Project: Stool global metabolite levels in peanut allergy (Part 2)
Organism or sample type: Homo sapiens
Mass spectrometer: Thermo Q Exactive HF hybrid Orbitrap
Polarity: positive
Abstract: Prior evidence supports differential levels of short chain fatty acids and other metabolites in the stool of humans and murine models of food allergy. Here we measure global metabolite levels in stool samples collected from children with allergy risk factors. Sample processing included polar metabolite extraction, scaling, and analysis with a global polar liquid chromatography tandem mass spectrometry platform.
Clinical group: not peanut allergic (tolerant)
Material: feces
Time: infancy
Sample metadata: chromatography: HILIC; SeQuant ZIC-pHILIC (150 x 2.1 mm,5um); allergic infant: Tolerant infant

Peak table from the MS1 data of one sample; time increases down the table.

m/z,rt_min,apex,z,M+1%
245.160,8.75,2.2e5,-,-
221.056,8.75,2.1e5,-,-
259.184,8.75,2.0e5,-,-
128.954,8.75,1.4e5,-,-
122.072,8.75,1.3e5,-,-
447.214,8.75,1.1e5,1,26
139.051,8.75,1.1e5,-,-
184.108,8.75,1.0e5,-,-
272.162,8.75,9.8e4,-,-
257.123,8.75,8.1e4,-,-
248.058,8.77,3.2e5,1,12
174.077,8.77,2.8e5,-,-
242.138,8.77,8.5e4,-,-
203.140,8.79,3.7e5,-,-
221.057,8.79,2.9e5,1,11
81.045,8.79,2.7e5,-,-
131.082,8.79,1.9e5,-,-
223.101,8.79,1.7e5,-,-
225.120,8.79,1.6e5,-,-
152.129,8.79,1.4e5,-,-
203.054,8.79,1.2e5,-,-
242.140,8.79,1.1e5,-,-
272.159,8.79,1.1e5,-,-
236.079,8.79,1.1e5,-,-
174.113,8.79,1.1e5,-,-
262.130,8.79,9.8e4,-,-
257.126,8.79,9.2e4,-,-
386.231,8.79,7.9e4,-,-
128.048,8.79,7.4e4,-,-
112.088,8.79,6.9e4,-,-
100.040,8.79,6.7e4,-,-
118.050,8.79,6.6e4,-,-
449.235,8.79,6.5e4,-,-
230.101,8.81,1.1e5,-,-
184.109,8.81,8.8e4,-,-
127.077,8.81,8.2e4,-,-
178.085,8.81,7.2e4,-,-
127.025,8.81,6.8e4,-,-
134.082,8.84,1.1e5,-,-
225.119,8.84,9.9e4,-,-
449.229,8.84,6.7e4,-,-
205.091,8.86,1.0e5,-,-
230.103,8.88,1.1e5,-,-
139.120,8.88,9.1e4,-,-
161.093,8.88,8.6e4,-,-
152.057,8.88,7.6e4,-,-
274.060,8.88,7.4e4,-,-
231.099,8.88,6.9e4,-,-
188.092,8.90,2.4e5,-,-
189.124,8.90,2.3e5,-,-
160.097,8.90,1.4e5,-,-
173.093,8.90,1.4e5,-,-
331.232,8.90,1.4e5,-,-
130.113,8.90,1.4e5,-,-
406.246,8.90,1.0e5,1,38
275.075,8.90,8.1e4,-,-
187.058,8.90,7.4e4,-,-
255.108,8.92,3.6e5,1,9
269.105,8.92,3.0e5,1,23
130.059,8.92,2.1e5,-,-
306.164,8.92,1.2e5,-,-
406.242,8.92,9.9e4,1,40
205.083,8.92,7.8e4,-,-
411.198,8.92,7.7e4,-,-
245.161,8.95,5.2e5,-,-
130.113,8.95,3.3e5,-,-
188.093,8.95,1.5e5,-,-
118.063,8.95,1.4e5,-,-
272.135,8.95,1.3e5,-,-
200.104,8.95,1.2e5,-,-
216.086,8.95,1.1e5,-,-
227.115,8.95,8.0e4,-,-
187.059,8.95,6.7e4,-,-
144.983,8.97,5.3e5,-,-
288.204,8.97,4.5e5,1,13
255.107,8.97,3.6e5,-,-
198.197,8.97,2.8e5,-,-
184.061,8.97,2.4e5,-,-
272.133,8.97,1.8e5,-,-
216.088,8.97,1.8e5,-,-
288.052,8.97,1.4e5,-,-
306.168,8.97,1.2e5,-,-
278.091,8.97,1.2e5,-,-
128.071,8.97,9.1e4,-,-
214.082,8.97,9.0e4,-,-
214.083,8.97,9.0e4,-,-
165.076,8.97,8.7e4,-,-
305.079,8.97,8.0e4,-,-
212.152,8.97,7.7e4,-,-
129.103,8.97,7.5e4,-,-
118.110,9.00,3.2e5,-,-
368.157,9.00,1.8e5,-,-
288.055,9.00,1.4e5,-,-
331.236,9.00,9.8e4,-,-
351.178,9.00,8.2e4,-,-
202.228,9.00,6.6e4,-,-
170.093,9.02,5.2e5,-,-
118.063,9.02,4.7e5,-,-
368.153,9.02,2.4e5,-,-
163.133,9.02,1.9e5,-,-
192.087,9.02,1.3e5,-,-
372.185,9.02,1.1e5,-,-
234.133,9.02,8.9e4,-,-
372.188,9.02,8.9e4,-,-
95.025,9.02,7.7e4,-,-
305.082,9.02,7.2e4,-,-
294.164,9.02,7.0e4,-,-
118.073,9.02,6.5e4,-,-
384.149,9.04,1.5e5,-,-
207.105,9.04,1.2e5,-,-
680.224,9.04,1.1e5,-,-
86.097,9.04,1.1e5,-,-
351.174,9.04,1.0e5,-,-
196.060,9.04,8.5e4,-,-
238.106,9.04,7.7e4,-,-
613.151,9.04,7.7e4,-,-
243.135,9.04,7.5e4,-,-
118.065,9.06,3.3e5,-,-
130.061,9.06,2.5e5,1,7
167.092,9.06,1.8e5,-,-
159.113,9.06,1.7e5,-,-
339.174,9.06,1.5e5,-,-
384.153,9.06,1.3e5,-,-
190.107,9.06,1.2e5,-,-
131.084,9.06,1.1e5,-,-
633.123,9.06,9.7e4,-,-
196.061,9.06,9.2e4,-,-
129.735,9.06,8.0e4,-,-
124.088,9.06,7.9e4,-,-
341.176,9.06,6.8e4,-,-
130.114,9.09,3.7e5,-,-
306.117,9.09,2.2e5,1,7
124.125,9.09,1.5e5,-,-
339.178,9.09,1.5e5,-,-
171.150,9.09,1.1e5,-,-
247.113,9.09,1.0e5,-,-
633.129,9.09,8.7e4,-,-
361.242,9.09,7.4e4,-,-
130.440,9.09,6.8e4,-,-
152.129,9.11,2.0e5,-,-
190.108,9.11,1.4e5,-,-
138.055,9.11,1.3e5,-,-
144.605,9.11,1.2e5,-,-
117.782,9.11,1.1e5,-,-
224.057,9.11,1.1e5,-,-
150.059,9.11,1.0e5,-,-
238.108,9.11,8.9e4,-,-
295.127,9.11,8.8e4,-,-
613.116,9.11,8.1e4,-,-
126.055,9.11,6.6e4,-,-
244.026,9.11,6.6e4,-,-
706.241,9.14,4.2e5,1,26
612.145,9.14,2.6e5,-,-
306.120,9.14,2.2e5,1,8
119.084,9.14,1.9e5,-,-
178.108,9.14,1.3e5,-,-
218.157,9.14,1.3e5,-,-
123.041,9.14,9.6e4,-,-
262.147,9.14,9.2e4,-,-
144.103,9.14,8.7e4,-,-
329.172,9.14,8.3e4,-,-
234.135,9.14,7.9e4,-,-
712.254,9.14,7.7e4,-,-
272.125,9.14,6.9e4,-,-
247.130,9.14,6.9e4,-,-
146.082,9.17,3.8e5,-,-
118.063,9.17,3.3e5,1,11
198.197,9.17,2.9e5,-,-
270.118,9.17,2.2e5,-,-
160.097,9.17,1.8e5,-,-
164.074,9.17,1.7e5,-,-
169.098,9.17,1.4e5,-,-
118.133,9.17,9.1e4,-,-
202.228,9.17,9.0e4,-,-
162.055,9.17,8.2e4,-,-
685.179,9.17,7.9e4,-,-
212.152,9.17,7.7e4,-,-
100.113,9.17,7.5e4,-,-
219.105,9.17,6.8e4,-,-
270.120,9.19,1.6e5,-,-
175.072,9.19,1.5e5,-,-
282.110,9.19,1.4e5,-,-
124.075,9.19,1.2e5,-,-
157.061,9.19,1.2e5,-,-
130.051,9.19,8.5e4,-,-
243.133,9.19,8.0e4,-,-
166.050,9.19,7.6e4,-,-
335.180,9.19,7.1e4,-,-
158.045,9.19,6.7e4,-,-
250.139,9.19,6.6e4,-,-
173.092,9.21,1.7e5,-,-
244.130,9.21,1.6e5,-,-
86.061,9.21,6.6e4,-,-
182.031,9.21,6.3e4,-,-
90.056,9.24,3.0e5,-,-
164.075,9.24,1.9e5,-,-
282.107,9.24,1.7e5,-,-
164.068,9.24,1.3e5,-,-
174.113,9.24,7.6e4,-,-
84.045,9.24,7.0e4,-,-
213.099,9.26,5.1e5,-,-
116.093,9.26,3.3e5,-,-
260.196,9.26,2.6e5,-,-
155.043,9.26,1.7e5,-,-
147.121,9.26,1.1e5,-,-
685.182,9.26,9.7e4,-,-
224.054,9.26,8.9e4,-,-
216.097,9.26,7.9e4,-,-
292.091,9.26,7.5e4,-,-
303.120,9.26,7.1e4,-,-
182.081,9.26,6.4e4,-,-
239.104,9.26,6.4e4,-,-
260.198,9.28,2.1e5,-,-
244.128,9.28,1.7e5,-,-
211.072,9.28,1.4e5,-,-
130.050,9.28,7.2e4,-,-
204.122,9.28,6.3e4,-,-
116.048,9.30,4.2e5,-,-
148.097,9.30,2.2e5,-,-
121.088,9.30,2.0e5,-,-
189.074,9.30,1.9e5,-,-
349.195,9.30,1.5e5,-,-
152.129,9.30,1.4e5,-,-
262.127,9.30,1.4e5,-,-
171.150,9.30,1.3e5,-,-
211.070,9.30,1.3e5,-,-
173.056,9.30,1.2e5,-,-
124.089,9.30,1.0e5,-,-
164.067,9.30,1.0e5,-,-
303.117,9.30,9.0e4,-,-
180.045,9.30,7.1e4,-,-
113.108,9.30,6.8e4,-,-
375.203,9.30,6.3e4,-,-
392.227,9.30,6.3e4,-,-
262.130,9.32,1.3e5,-,-
155.043,9.32,9.9e4,-,-
127.051,9.32,7.8e4,-,-
101.080,9.32,6.7e4,-,-
397.186,9.32,6.5e4,-,-
234.076,9.34,1.9e5,-,-
236.183,9.34,1.6e5,-,-
182.092,9.34,1.1e5,-,-
169.098,9.34,1.1e5,-,-
349.199,9.34,1.0e5,-,-
112.087,9.34,9.5e4,-,-
147.048,9.34,7.9e4,-,-
132.066,9.34,7.9e4,-,-
133.098,9.34,7.7e4,-,-
223.047,9.34,7.7e4,-,-
203.053,9.34,7.4e4,-,-
247.128,9.34,7.1e4,-,-
95.061,9.34,6.7e4,-,-
228.031,9.36,3.3e5,1,18
163.133,9.36,2.3e5,-,-
152.128,9.36,1.7e5,-,-
204.142,9.36,1.6e5,-,-
244.119,9.36,1.5e5,-,-
88.076,9.36,1.3e5,-,-
345.223,9.36,1.2e5,-,-
337.158,9.36,1.1e5,-,-
128.954,9.36,1.1e5,-,-
123.091,9.36,1.0e5,-,-
244.026,9.36,8.3e4,-,-
202.071,9.36,8.2e4,-,-
397.181,9.36,7.9e4,-,-
150.059,9.36,7.6e4,-,-
167.092,9.36,7.3e4,-,-
116.345,9.36,7.3e4,-,-
128.108,9.36,7.1e4,-,-
121.766,9.36,6.4e4,-,-
122.060,9.38,3.5e5,-,-
228.033,9.38,3.1e5,1,20
200.104,9.38,2.2e5,-,-
124.089,9.38,2.1e5,-,-
182.093,9.38,1.7e5,-,-
327.160,9.38,1.7e5,1,15
146.981,9.38,1.7e5,-,-
146.150,9.38,1.4e5,-,-
157.098,9.38,1.2e5,-,-
237.149,9.38,1.2e5,-,-
121.765,9.38,1.0e5,-,-
170.092,9.38,1.0e5,-,-
122.133,9.38,9.5e4,-,-
240.097,9.38,9.4e4,-,-
122.406,9.38,9.2e4,-,-
333.174,9.38,9.0e4,-,-
122.098,9.38,8.4e4,-,-
122.036,9.38,8.0e4,-,-
350.145,9.38,6.8e4,-,-
121.088,9.41,4.0e5,-,-
117.068,9.41,3.8e5,1,15
244.117,9.41,1.7e5,-,-
123.041,9.41,1.6e5,-,-
406.099,9.41,1.3e5,1,16
231.133,9.41,1.3e5,-,-
115.775,9.41,1.0e5,-,-
172.097,9.41,9.9e4,-,-
116.368,9.41,9.3e4,-,-
333.171,9.41,8.7e4,-,-
200.115,9.41,7.7e4,-,-
198.197,9.43,2.2e5,-,-
115.774,9.43,1.7e5,-,-
116.369,9.43,1.6e5,-,-
231.135,9.43,1.4e5,-,-
337.162,9.43,1.0e5,-,-
234.133,9.43,7.9e4,-,-
201.088,9.43,6.4e4,-,-
200.102,9.45,1.7e5,-,-
148.097,9.45,1.7e5,-,-
327.157,9.45,1.6e5,-,-
237.146,9.45,1.2e5,-,-
86.097,9.45,1.1e5,-,-
240.094,9.45,9.2e4,-,-
145.061,9.45,9.1e4,-,-
115.798,9.45,8.9e4,-,-
174.085,9.45,8.3e4,-,-
202.228,9.45,7.9e4,-,-
343.173,9.45,7.0e4,-,-
279.158,9.45,6.7e4,-,-
391.282,9.45,6.7e4,-,-
187.108,9.48,2.0e5,-,-
116.058,9.48,1.8e5,-,-
203.103,9.48,1.6e5,-,-
169.098,9.48,1.5e5,-,-
116.084,9.48,1.4e5,-,-
300.106,9.48,1.4e5,-,-
116.086,9.48,1.4e5,-,-
146.085,9.48,1.3e5,-,-
214.118,9.48,1.2e5,-,-
128.071,9.48,8.9e4,-,-
100.113,9.48,8.6e4,-,-
288.117,9.48,8.0e4,-,-
97.992,9.48,7.3e4,-,-
123.091,9.48,6.6e4,-,-
289.105,9.48,6.5e4,-,-
253.129,9.48,6.5e4,-,-
241.156,9.50,2.2e5,1,21
241.153,9.50,2.1e5,1,23
170.093,9.50,1.6e5,-,-
146.981,9.50,1.4e5,-,-
514.138,9.50,1.4e5,1,41
290.158,9.50,1.4e5,-,-
171.150,9.50,1.3e5,-,-
406.104,9.50,1.3e5,-,-
290.161,9.50,1.2e5,-,-
289.101,9.50,9.4e4,-,-
190.127,9.50,9.0e4,-,-
338.125,9.50,8.9e4,-,-
162.076,9.50,8.5e4,-,-
118.078,9.50,7.8e4,-,-
130.050,9.50,7.2e4,-,-
232.119,9.50,6.8e4,-,-
607.193,9.53,3.5e5,-,-
288.190,9.53,1.7e5,1,17
145.061,9.53,1.7e5,-,-
195.038,9.53,1.4e5,-,-
116.116,9.53,1.1e5,-,-
154.073,9.53,9.8e4,-,-
207.097,9.53,9.1e4,-,-
147.045,9.53,9.0e4,-,-
133.061,9.53,9.0e4,-,-
182.127,9.53,6.8e4,-,-
250.075,9.53,6.4e4,-,-
214.120,9.55,1.3e5,-,-
300.109,9.55,1.1e5,-,-
156.066,9.55,8.0e4,-,-
84.082,9.55,6.8e4,-,-
170.093,9.57,1.3e5,-,-
187.108,9.57,1.1e5,-,-
91.055,9.57,7.7e4,-,-
272.134,9.57,7.6e4,-,-
164.092,9.60,3.5e5,-,-
191.106,9.60,2.4e5,-,-
123.045,9.60,2.3e5,-,-
248.125,9.60,1.9e5,-,-
288.193,9.60,1.7e5,1,16
218.140,9.60,1.4e5,-,-
514.143,9.60,1.3e5,-,-
138.055,9.60,1.2e5,-,-
119.050,9.60,1.1e5,-,-
147.077,9.60,8.9e4,-,-
347.227,9.60,7.3e4,-,-
91.055,9.60,6.8e4,-,-
156.066,9.60,6.6e4,-,-
183.079,9.60,6.5e4,-,-
318.167,9.60,6.5e4,-,-
256.165,9.60,6.4e4,-,-
174.085,9.62,2.4e5,-,-
248.123,9.62,1.7e5,-,-
154.073,9.62,1.2e5,-,-
218.138,9.62,1.0e5,-,-
212.057,9.62,9.6e4,-,-
161.100,9.62,8.9e4,-,-
207.098,9.62,8.7e4,-,-
374.238,9.62,7.0e4,-,-
212.152,9.62,6.7e4,-,-
100.113,9.62,6.6e4,-,-
177.087,9.64,3.6e5,-,-
145.100,9.64,2.4e5,-,-
143.082,9.64,1.9e5,-,-
